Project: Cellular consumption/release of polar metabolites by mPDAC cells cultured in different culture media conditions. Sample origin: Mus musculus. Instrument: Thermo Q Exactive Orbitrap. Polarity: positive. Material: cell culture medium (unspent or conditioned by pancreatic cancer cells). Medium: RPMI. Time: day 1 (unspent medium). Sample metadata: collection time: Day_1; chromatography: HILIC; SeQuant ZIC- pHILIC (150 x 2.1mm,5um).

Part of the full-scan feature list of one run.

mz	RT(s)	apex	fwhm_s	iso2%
216.328	246	6.1e4	18	-
80.050	246	5.9e4	7	-
152.945	246	5.5e4	7	-
523.458	246	5.5e4	14	-
192.272	246	5.1e4	18	-
244.119	246	5.1e4	39	-
341.036	246	5.0e4	8	-
326.197	246	4.8e4	29	-
146.713	246	4.6e4	17	-
541.362	246	4.4e4	11	-
98.830	246	4.4e4	8	-
186.222	246	4.3e4	28	-
89.217	246	4.1e4	8	-
121.900	246	4.0e4	8	-
113.241	246	4.0e4	7	-
290.116	247	2.7e5	16	-
160.097	247	2.4e5	16	-
193.098	247	1.8e5	14	-
159.561	247	9.8e4	10	-
169.097	247	8.4e4	17	-
865.330	247	7.7e4	10	-
248.059	247	7.4e4	14	-
325.228	247	7.2e4	12	-
512.417	247	6.8e4	71	-
167.101	247	6.0e4	22	-
92.482	247	5.3e4	7	-
337.140	247	5.3e4	18	-
464.289	247	5.0e4	7	-
165.626	247	4.9e4	17	-
74.060	247	4.7e4	80	-
168.776	247	4.4e4	14	-
411.563	247	4.0e4	14	-
170.091	248	3.3e5	14	-
175.119	248	2.0e5	106	-
170.101	248	1.5e5	17	-
352.033	248	1.4e5	13	-
104.074	248	9.1e4	8	-
240.192	248	8.9e4	22	-
192.135	248	7.9e4	13	-
149.024	248	7.3e4	16	-
